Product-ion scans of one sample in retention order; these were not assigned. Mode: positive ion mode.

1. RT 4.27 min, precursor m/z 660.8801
(472.243 | 0.06)
(395.268 | 0.10)
(345.181 | 0.11)
(344.181 | 1.00)
(296.199 | 0.15)
(247.131 | 0.07)
(245.112 | 0.06)
(230.114 | 0.07)
(227.103 | 0.16)
(199.110 | 0.10)
(197.130 | 0.07)
(184.080 | 0.05)
(169.134 | 0.08)
(101.071 | 0.06)

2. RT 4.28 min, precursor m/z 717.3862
(608.346 | 0.11)
(607.348 | 0.18)
(584.328 | 0.09)
(583.326 | 0.27)
(508.277 | 0.37)
(480.279 | 0.10)
(410.213 | 0.09)
(409.207 | 0.30)
(381.216 | 0.09)
(344.181 | 0.15)
(246.118 | 0.15)
(245.114 | 1.00)
(229.151 | 0.10)
(86.098 | 0.09)

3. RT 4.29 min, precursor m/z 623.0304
(623.031 | 1.00)
(558.016 | 0.30)
(541.010 | 0.10)
(540.007 | 0.96)
(477.990 | 0.36)
(475.994 | 0.19)
(457.984 | 0.06)
(455.987 | 0.16)
(415.973 | 0.13)
(413.977 | 0.12)
(393.972 | 0.18)
(353.956 | 0.06)
(331.953 | 0.10)
(289.943 | 0.05)

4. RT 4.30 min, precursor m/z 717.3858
(608.342 | 0.09)
(607.344 | 0.21)
(584.322 | 0.10)
(583.320 | 0.29)
(509.275 | 0.15)
(508.276 | 0.38)
(480.279 | 0.06)
(455.265 | 0.05)
(410.219 | 0.05)
(409.208 | 0.22)
(310.138 | 0.07)
(247.119 | 0.07)
(246.115 | 0.11)
(245.113 | 1.00)

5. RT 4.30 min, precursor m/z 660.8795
(584.323 | 0.15)
(455.267 | 0.11)
(395.265 | 0.28)
(368.277 | 0.09)
(345.185 | 0.17)
(344.178 | 1.00)
(342.182 | 0.13)
(326.167 | 0.10)
(247.117 | 0.09)
(245.113 | 0.16)
(230.114 | 0.18)
(229.159 | 0.11)
(227.102 | 0.24)
(101.073 | 0.09)

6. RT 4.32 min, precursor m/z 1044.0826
(1033.818 | 0.04)
(927.499 | 0.03)
(926.489 | 0.04)
(865.487 | 0.04)
(829.428 | 0.05)
(828.431 | 0.15)
(827.433 | 0.27)
(584.320 | 0.04)
(583.340 | 0.11)
(486.255 | 0.04)
(374.187 | 0.04)
(373.177 | 0.10)
(246.120 | 0.05)
(245.113 | 1.00)

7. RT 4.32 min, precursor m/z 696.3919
(584.330 | 0.08)
(583.326 | 0.27)
(486.268 | 0.05)
(472.285 | 0.06)
(455.264 | 0.11)
(373.177 | 0.08)
(342.177 | 0.07)
(246.118 | 0.14)
(245.113 | 1.00)
(230.112 | 0.08)
(228.134 | 0.20)
(213.079 | 0.05)
(200.139 | 0.30)
(199.147 | 0.05)

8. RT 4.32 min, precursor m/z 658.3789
(584.320 | 0.10)
(583.347 | 0.10)
(583.310 | 0.12)
(472.294 | 0.09)
(428.299 | 0.07)
(344.179 | 0.13)
(296.201 | 0.10)
(245.114 | 1.00)
(242.151 | 0.14)
(229.155 | 0.14)
(227.102 | 0.14)
(211.144 | 0.09)
(197.123 | 0.07)
(148.063 | 0.08)

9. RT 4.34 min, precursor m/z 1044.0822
(927.503 | 0.02)
(926.496 | 0.04)
(828.445 | 0.12)
(827.425 | 0.34)
(583.328 | 0.09)
(486.261 | 0.03)
(455.249 | 0.02)
(373.171 | 0.08)
(355.159 | 0.02)
(344.181 | 0.02)
(246.118 | 0.15)
(245.113 | 1.00)
(229.160 | 0.02)
(148.053 | 0.02)

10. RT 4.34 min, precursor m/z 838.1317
(828.433 | 0.05)
(827.438 | 0.07)
(654.364 | 0.04)
(653.356 | 0.11)
(584.323 | 0.08)
(583.326 | 0.12)
(456.276 | 0.05)
(455.270 | 0.03)
(376.178 | 0.03)
(374.169 | 0.04)
(373.177 | 0.07)
(246.113 | 0.08)
(245.113 | 1.00)
(216.110 | 0.03)

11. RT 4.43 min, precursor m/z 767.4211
(608.342 | 0.24)
(607.344 | 0.38)
(584.316 | 0.11)
(583.324 | 0.54)
(509.276 | 0.22)
(508.279 | 0.78)
(481.285 | 0.11)
(480.279 | 0.13)
(409.207 | 0.40)
(381.215 | 0.25)
(345.186 | 0.19)
(344.180 | 1.00)
(229.123 | 0.10)
(227.102 | 0.10)

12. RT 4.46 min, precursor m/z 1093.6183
(1072.352 | 0.05)
(1026.551 | 0.04)
(981.697 | 0.05)
(928.492 | 0.07)
(927.518 | 0.10)
(926.489 | 0.18)
(913.682 | 0.05)
(840.501 | 0.04)
(765.418 | 0.05)
(473.236 | 0.08)
(472.234 | 0.10)
(345.186 | 0.16)
(344.182 | 1.00)
(275.111 | 0.04)

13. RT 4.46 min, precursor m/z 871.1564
(654.376 | 0.18)
(653.356 | 0.45)
(644.015 | 0.08)
(626.362 | 0.06)
(584.330 | 0.12)
(583.323 | 0.21)
(508.264 | 0.06)
(454.232 | 0.11)
(345.184 | 0.18)
(344.180 | 1.00)
(342.186 | 0.09)
(245.113 | 0.14)
(204.089 | 0.07)
(131.121 | 0.08)

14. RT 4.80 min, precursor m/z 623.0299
(623.033 | 1.00)
(558.018 | 0.32)
(541.008 | 0.14)
(540.005 | 0.91)
(478.987 | 0.05)
(477.990 | 0.35)
(475.995 | 0.19)
(455.987 | 0.19)
(415.973 | 0.14)
(413.977 | 0.14)
(393.969 | 0.20)
(353.957 | 0.06)
(351.963 | 0.06)
(331.955 | 0.07)

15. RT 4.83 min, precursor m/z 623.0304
(623.032 | 1.00)
(558.018 | 0.31)
(541.014 | 0.11)
(540.006 | 0.90)
(477.989 | 0.37)
(475.992 | 0.18)
(457.984 | 0.06)
(455.989 | 0.18)
(415.971 | 0.12)
(413.979 | 0.09)
(393.971 | 0.20)
(351.961 | 0.07)
(331.954 | 0.08)
(289.944 | 0.06)

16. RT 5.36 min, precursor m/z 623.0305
(623.031 | 1.00)
(558.017 | 0.30)
(541.008 | 0.12)
(540.005 | 1.00)
(477.989 | 0.43)
(475.995 | 0.19)
(457.983 | 0.08)
(455.988 | 0.21)
(415.973 | 0.11)
(413.977 | 0.13)
(393.971 | 0.20)
(353.957 | 0.08)
(351.958 | 0.07)
(331.952 | 0.09)

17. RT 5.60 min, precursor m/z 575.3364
(556.364 | 0.06)
(538.346 | 0.15)
(521.347 | 0.18)
(520.346 | 0.34)
(504.340 | 0.12)
(503.335 | 0.55)
(502.331 | 1.00)
(413.267 | 0.09)
(338.262 | 0.09)
(337.254 | 0.52)
(319.242 | 0.13)
(248.127 | 0.09)
(166.086 | 0.46)
(120.081 | 0.08)

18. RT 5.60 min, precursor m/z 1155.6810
(1155.693 | 0.29)
(865.491 | 0.05)
(602.327 | 0.07)
(601.326 | 0.45)
(600.328 | 1.00)
(596.305 | 0.06)
(595.328 | 0.04)
(578.352 | 0.07)
(266.179 | 0.04)
(191.091 | 0.03)
(155.070 | 0.07)

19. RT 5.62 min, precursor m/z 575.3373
(556.368 | 0.10)
(539.352 | 0.10)
(538.357 | 0.13)
(521.345 | 0.08)
(520.342 | 0.32)
(504.340 | 0.10)
(503.332 | 0.39)
(502.332 | 1.00)
(413.267 | 0.08)
(338.255 | 0.12)
(337.254 | 0.69)
(319.243 | 0.11)
(227.143 | 0.09)
(166.085 | 0.31)

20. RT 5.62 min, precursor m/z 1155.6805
(1155.689 | 0.38)
(1151.696 | 0.08)
(602.346 | 0.12)
(601.332 | 0.31)
(600.329 | 1.00)
(578.341 | 0.06)
(556.372 | 0.09)
(381.176 | 0.05)
(159.069 | 0.05)
(155.071 | 0.10)
(141.056 | 0.10)

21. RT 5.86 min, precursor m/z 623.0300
(623.030 | 0.89)
(558.016 | 0.29)
(541.006 | 0.10)
(540.007 | 1.00)
(478.990 | 0.06)
(477.989 | 0.36)
(475.995 | 0.17)
(455.988 | 0.17)
(415.977 | 0.11)
(413.977 | 0.15)
(395.965 | 0.07)
(393.971 | 0.16)
(353.955 | 0.06)
(331.953 | 0.09)

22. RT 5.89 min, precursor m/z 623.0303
(623.033 | 0.87)
(558.018 | 0.28)
(541.009 | 0.13)
(540.005 | 1.00)
(477.990 | 0.36)
(475.994 | 0.17)
(457.982 | 0.04)
(455.991 | 0.18)
(415.973 | 0.16)
(413.978 | 0.14)
(393.970 | 0.20)
(351.960 | 0.08)
(331.954 | 0.07)
(289.944 | 0.05)

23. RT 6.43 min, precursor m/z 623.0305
(623.032 | 0.94)
(558.018 | 0.27)
(541.006 | 0.10)
(540.006 | 1.00)
(477.988 | 0.36)
(475.992 | 0.20)
(457.981 | 0.07)
(455.986 | 0.16)
(415.973 | 0.12)
(413.980 | 0.15)
(393.971 | 0.24)
(351.963 | 0.08)
(331.951 | 0.13)
(289.944 | 0.06)

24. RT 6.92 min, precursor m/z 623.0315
(623.032 | 1.00)
(558.018 | 0.30)
(541.004 | 0.12)
(540.006 | 0.87)
(477.990 | 0.41)
(475.994 | 0.18)
(457.985 | 0.06)
(455.985 | 0.15)
(415.973 | 0.14)
(413.977 | 0.14)
(393.972 | 0.16)
(353.953 | 0.07)
(331.957 | 0.09)
(289.944 | 0.06)

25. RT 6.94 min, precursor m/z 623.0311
(623.032 | 0.97)
(558.017 | 0.37)
(541.011 | 0.11)
(540.007 | 1.00)
(477.990 | 0.40)
(475.996 | 0.23)
(457.986 | 0.09)
(455.987 | 0.22)
(415.972 | 0.13)
(413.976 | 0.14)
(395.967 | 0.06)
(393.971 | 0.24)
(331.955 | 0.10)
(289.947 | 0.08)

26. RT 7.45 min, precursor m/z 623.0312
(623.032 | 1.00)
(558.018 | 0.31)
(541.008 | 0.10)
(540.006 | 0.94)
(477.991 | 0.36)
(475.993 | 0.20)
(455.987 | 0.18)
(415.970 | 0.14)
(413.982 | 0.13)
(395.964 | 0.05)
(393.971 | 0.19)
(351.960 | 0.08)
(331.955 | 0.08)
(290.929 | 0.05)

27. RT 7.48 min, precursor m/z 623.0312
(623.031 | 0.93)
(558.017 | 0.32)
(541.008 | 0.10)
(540.005 | 1.00)
(477.988 | 0.43)
(475.993 | 0.17)
(455.988 | 0.22)
(415.971 | 0.15)
(413.978 | 0.12)
(393.970 | 0.19)
(373.966 | 0.06)
(353.954 | 0.06)
(351.958 | 0.06)
(331.952 | 0.10)

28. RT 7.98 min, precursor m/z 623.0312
(623.033 | 0.97)
(558.017 | 0.40)
(541.012 | 0.09)
(540.007 | 1.00)
(478.991 | 0.06)
(477.989 | 0.41)
(475.991 | 0.14)
(455.991 | 0.17)
(415.973 | 0.13)
(413.976 | 0.16)
(395.966 | 0.08)
(393.972 | 0.17)
(351.962 | 0.07)
(287.947 | 0.09)

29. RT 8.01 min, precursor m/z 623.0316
(623.032 | 0.88)
(558.017 | 0.27)
(541.007 | 0.09)
(540.008 | 1.00)
(477.989 | 0.42)
(475.993 | 0.22)
(457.979 | 0.07)
(455.987 | 0.20)
(415.972 | 0.11)
(413.976 | 0.15)
(393.972 | 0.21)
(353.958 | 0.09)
(351.960 | 0.09)
(331.955 | 0.08)

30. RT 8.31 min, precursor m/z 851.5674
(851.572 | 1.00)
(284.261 | 0.05)

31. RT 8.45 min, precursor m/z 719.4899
(719.490 | 1.00)
(284.269 | 0.01)

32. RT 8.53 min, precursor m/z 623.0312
(623.033 | 1.00)
(558.016 | 0.31)
(541.005 | 0.09)
(540.007 | 0.82)
(477.991 | 0.37)
(475.996 | 0.12)
(457.980 | 0.07)
(455.987 | 0.17)
(415.975 | 0.18)
(413.973 | 0.12)
(393.970 | 0.21)
(351.961 | 0.06)
(331.949 | 0.12)
(283.263 | 0.22)

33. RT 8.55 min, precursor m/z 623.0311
(623.033 | 1.00)
(558.017 | 0.30)
(541.006 | 0.08)
(540.006 | 0.92)
(477.990 | 0.36)
(475.997 | 0.18)
(455.990 | 0.14)
(415.975 | 0.22)
(413.981 | 0.09)
(393.970 | 0.24)
(353.954 | 0.07)
(351.964 | 0.09)
(331.956 | 0.12)
(283.262 | 0.28)

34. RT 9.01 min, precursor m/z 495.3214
(495.320 | 1.00)
(381.287 | 0.05)
(313.299 | 0.10)
(312.294 | 0.12)
(311.291 | 0.32)
(284.961 | 0.05)
(284.819 | 0.08)
(242.842 | 0.08)
(138.043 | 0.07)

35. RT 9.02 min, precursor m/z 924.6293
(924.631 | 1.00)
(923.021 | 0.12)
(922.024 | 0.21)
(399.053 | 0.09)

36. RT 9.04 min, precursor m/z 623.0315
(623.032 | 1.00)
(558.020 | 0.37)
(541.015 | 0.08)
(540.004 | 0.77)
(477.992 | 0.43)
(475.993 | 0.14)
(457.983 | 0.06)
(455.988 | 0.13)
(415.969 | 0.11)
(413.978 | 0.08)
(393.971 | 0.14)
(353.964 | 0.07)
(351.959 | 0.06)
(289.946 | 0.09)

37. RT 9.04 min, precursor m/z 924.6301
(924.636 | 1.00)
(922.974 | 0.02)
(922.009 | 0.04)

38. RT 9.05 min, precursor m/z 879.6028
(879.603 | 1.00)
(184.881 | 0.03)

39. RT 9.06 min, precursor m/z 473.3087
(473.313 | 0.77)
(471.342 | 0.22)
(322.231 | 0.25)
(312.295 | 0.28)
(311.292 | 1.00)
(177.108 | 0.20)
(112.124 | 0.31)

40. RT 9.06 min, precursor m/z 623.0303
(623.035 | 1.00)
(558.017 | 0.28)
(541.009 | 0.13)
(540.007 | 0.84)
(477.992 | 0.31)
(475.997 | 0.27)
(457.987 | 0.04)
(455.988 | 0.11)
(415.971 | 0.07)
(413.976 | 0.11)
(393.972 | 0.24)
(351.953 | 0.07)
(331.957 | 0.06)
(289.947 | 0.06)

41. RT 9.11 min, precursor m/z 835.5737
(835.576 | 1.00)
(312.299 | 0.02)

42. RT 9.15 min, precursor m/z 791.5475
(791.549 | 1.00)
(311.297 | 0.01)

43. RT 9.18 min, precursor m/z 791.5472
(791.548 | 1.00)
(312.298 | 0.01)

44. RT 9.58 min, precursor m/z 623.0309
(623.030 | 1.00)
(558.018 | 0.23)
(541.015 | 0.12)
(540.006 | 0.86)
(477.992 | 0.28)
(475.997 | 0.13)
(455.985 | 0.13)
(415.972 | 0.09)
(413.978 | 0.11)
(393.972 | 0.12)
(371.965 | 0.05)
(351.962 | 0.05)
(331.956 | 0.08)
(309.956 | 0.05)

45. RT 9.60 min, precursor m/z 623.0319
(623.032 | 1.00)
(558.019 | 0.24)
(541.010 | 0.17)
(540.006 | 0.86)
(477.990 | 0.39)
(475.997 | 0.15)
(455.986 | 0.26)
(415.969 | 0.08)
(413.977 | 0.11)
(393.970 | 0.18)
(353.955 | 0.06)
(351.958 | 0.07)
(349.960 | 0.08)
(331.955 | 0.10)

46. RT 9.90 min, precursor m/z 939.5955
(939.601 | 1.00)
(755.029 | 0.04)

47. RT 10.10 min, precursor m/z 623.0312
(623.031 | 0.92)
(558.017 | 0.32)
(541.010 | 0.12)
(540.005 | 1.00)
(477.989 | 0.35)
(475.995 | 0.19)
(455.986 | 0.17)
(415.972 | 0.18)
(413.977 | 0.13)
(393.971 | 0.20)
(373.962 | 0.05)
(353.955 | 0.05)
(351.961 | 0.09)
(331.953 | 0.08)

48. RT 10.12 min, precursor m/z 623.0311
(623.032 | 0.99)
(558.016 | 0.36)
(541.012 | 0.12)
(540.006 | 1.00)
(477.990 | 0.38)
(475.995 | 0.19)
(457.988 | 0.06)
(455.988 | 0.17)
(415.972 | 0.19)
(413.977 | 0.14)
(393.972 | 0.17)
(353.954 | 0.04)
(351.960 | 0.10)
(331.955 | 0.11)

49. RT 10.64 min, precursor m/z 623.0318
(623.031 | 1.00)
(558.015 | 0.32)
(541.008 | 0.12)
(540.006 | 0.99)
(477.989 | 0.45)
(475.993 | 0.21)
(455.989 | 0.19)
(415.972 | 0.14)
(413.978 | 0.13)
(393.971 | 0.19)
(353.956 | 0.07)
(351.959 | 0.08)
(331.956 | 0.12)
(289.943 | 0.06)

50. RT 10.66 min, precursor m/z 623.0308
(623.032 | 1.00)
(558.016 | 0.30)
(541.008 | 0.13)
(540.006 | 0.94)
(477.989 | 0.37)
(475.993 | 0.22)
(455.988 | 0.19)
(415.972 | 0.13)
(413.977 | 0.12)
(395.966 | 0.06)
(393.972 | 0.18)
(351.960 | 0.07)
(331.956 | 0.11)
(291.940 | 0.06)

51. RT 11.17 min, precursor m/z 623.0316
(623.033 | 1.00)
(558.017 | 0.26)
(541.011 | 0.11)
(540.007 | 0.84)
(478.994 | 0.06)
(477.989 | 0.29)
(475.991 | 0.20)
(455.986 | 0.13)
(415.969 | 0.14)
(413.979 | 0.11)
(393.970 | 0.16)
(351.959 | 0.07)
(333.952 | 0.06)
(331.953 | 0.08)

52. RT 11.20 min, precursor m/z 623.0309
(623.033 | 0.86)
(558.017 | 0.34)
(541.009 | 0.10)
(540.006 | 1.00)
(477.990 | 0.47)
(475.994 | 0.24)
(455.987 | 0.19)
(415.970 | 0.16)
(413.977 | 0.17)
(393.972 | 0.24)
(351.957 | 0.11)
(331.954 | 0.11)
(289.944 | 0.06)
(269.937 | 0.07)

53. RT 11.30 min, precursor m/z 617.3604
(615.573 | 1.00)
(516.941 | 0.12)
(447.252 | 0.16)
(354.135 | 0.15)
(354.017 | 0.12)
(353.119 | 0.17)
(338.124 | 0.17)
(337.114 | 0.12)
(336.126 | 0.25)
(220.184 | 0.12)
(219.176 | 0.62)
(181.095 | 0.13)

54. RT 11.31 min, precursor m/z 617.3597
(615.577 | 0.95)
(354.144 | 0.27)
(353.132 | 0.33)
(351.124 | 0.15)
(339.123 | 0.14)
(338.112 | 0.21)
(337.139 | 0.24)
(336.124 | 0.42)
(309.135 | 0.17)
(297.136 | 0.15)
(247.192 | 0.13)
(229.193 | 0.13)
(219.177 | 1.00)
(133.078 | 0.15)

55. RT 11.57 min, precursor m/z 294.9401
(249.967 | 0.04)
(247.966 | 0.17)
(229.962 | 0.04)
(175.997 | 0.06)
(153.980 | 0.03)
(151.983 | 0.07)
(148.090 | 0.03)
(135.970 | 0.24)
(133.975 | 1.00)
(119.957 | 0.09)
(117.960 | 0.54)
(116.972 | 0.14)
(115.964 | 0.86)
(76.934 | 0.05)

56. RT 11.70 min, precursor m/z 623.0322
(623.034 | 1.00)
(621.420 | 0.11)
(558.013 | 0.40)
(542.995 | 0.10)
(540.007 | 0.88)
(477.995 | 0.33)
(475.995 | 0.24)
(455.988 | 0.26)
(415.975 | 0.15)
(413.980 | 0.17)
(395.961 | 0.10)
(393.967 | 0.34)
(309.954 | 0.15)
(167.996 | 0.10)

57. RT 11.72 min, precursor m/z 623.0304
(623.035 | 0.82)
(558.022 | 0.54)
(541.008 | 0.10)
(540.008 | 1.00)
(477.986 | 0.34)
(455.987 | 0.20)
(415.972 | 0.26)
(413.975 | 0.09)
(393.968 | 0.22)
(373.960 | 0.16)
(310.939 | 0.09)
(290.932 | 0.22)
(287.953 | 0.12)
(182.969 | 0.18)

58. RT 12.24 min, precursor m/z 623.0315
(623.033 | 1.00)
(621.433 | 0.37)
(540.001 | 0.57)
(477.992 | 0.33)
(453.209 | 0.22)
(397.423 | 0.25)
(371.976 | 0.30)
(323.984 | 0.24)
(184.970 | 0.20)

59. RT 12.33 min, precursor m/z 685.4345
(685.433 | 1.00)
(484.990 | 0.02)
(343.226 | 0.03)
(158.962 | 0.03)

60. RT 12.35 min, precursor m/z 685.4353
(685.436 | 1.00)
(226.953 | 0.05)
(177.065 | 0.03)

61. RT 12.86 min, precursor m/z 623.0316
(623.033 | 1.00)
(621.430 | 0.45)
(621.403 | 0.34)
(539.999 | 0.57)
(477.990 | 0.72)
(433.988 | 0.35)
(393.968 | 0.61)
(333.947 | 0.34)
(290.926 | 0.34)
(289.949 | 0.33)
(284.005 | 0.37)
(226.946 | 0.38)
(169.078 | 0.32)
(147.997 | 0.32)

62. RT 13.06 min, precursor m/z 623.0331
(623.033 | 1.00)
(558.031 | 0.45)
(541.016 | 0.25)
(540.007 | 0.89)
(475.993 | 0.36)
(453.209 | 0.42)
(252.050 | 0.23)
(235.958 | 0.24)
(226.946 | 0.37)
(218.921 | 0.25)
(215.978 | 0.26)
(191.962 | 0.43)
(176.061 | 0.27)
(115.961 | 0.26)

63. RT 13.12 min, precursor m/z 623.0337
(623.035 | 0.73)
(621.402 | 0.18)
(558.023 | 0.35)
(540.008 | 1.00)
(477.989 | 0.33)
(475.994 | 0.15)
(455.987 | 0.20)
(413.968 | 0.15)
(393.973 | 0.21)
(353.954 | 0.14)
(336.952 | 0.15)
(331.956 | 0.12)
(226.953 | 0.27)
(216.927 | 0.16)

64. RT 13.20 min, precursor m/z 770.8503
(702.871 | 0.02)
(566.882 | 0.05)
(499.907 | 0.03)
(498.905 | 0.04)
(430.915 | 0.18)
(362.925 | 0.33)
(294.939 | 0.08)
(227.952 | 0.02)
(226.951 | 1.00)
(195.006 | 0.03)
(158.965 | 0.03)
(90.979 | 0.04)

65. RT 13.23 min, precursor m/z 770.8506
(634.867 | 0.02)
(566.874 | 0.02)
(498.896 | 0.05)
(430.915 | 0.23)
(363.930 | 0.02)
(362.926 | 0.17)
(294.938 | 0.09)
(228.965 | 0.02)
(227.941 | 0.02)
(226.952 | 1.00)
(158.966 | 0.09)
(90.977 | 0.03)

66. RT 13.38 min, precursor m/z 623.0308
(623.031 | 1.00)
(558.017 | 0.29)
(541.009 | 0.14)
(540.005 | 0.99)
(477.988 | 0.40)
(475.992 | 0.20)
(455.986 | 0.20)
(415.968 | 0.12)
(413.977 | 0.09)
(393.973 | 0.15)
(353.957 | 0.07)
(351.958 | 0.10)
(331.951 | 0.09)
(289.945 | 0.07)

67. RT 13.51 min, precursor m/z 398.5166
(393.958 | 0.08)
(330.940 | 0.07)
(319.974 | 0.07)
(316.978 | 0.12)
(274.935 | 0.08)
(177.976 | 0.07)
(161.962 | 0.09)
(159.975 | 0.10)
(152.980 | 0.07)
(151.980 | 0.29)
(133.971 | 1.00)
(117.957 | 0.08)
(116.973 | 0.15)
(115.959 | 0.41)

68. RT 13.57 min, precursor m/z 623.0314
(623.031 | 1.00)
(558.016 | 0.27)
(541.008 | 0.10)
(540.006 | 0.91)
(477.988 | 0.36)
(475.992 | 0.18)
(457.984 | 0.05)
(455.988 | 0.18)
(415.972 | 0.10)
(413.978 | 0.11)
(393.971 | 0.19)
(351.959 | 0.08)
(331.954 | 0.07)
(289.942 | 0.05)

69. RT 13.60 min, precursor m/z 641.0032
(602.035 | 1.00)
(546.682 | 0.27)
(537.283 | 0.22)
(521.418 | 0.25)
(503.744 | 0.31)
(478.881 | 0.31)
(476.292 | 0.22)
(464.810 | 0.22)
(284.920 | 0.31)

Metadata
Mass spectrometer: maXis
Sample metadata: treatment: Phenalanocholic acid; setting: bioreactor; time: 1 h
Study: Bile Acid Bioreactor Samples
Repository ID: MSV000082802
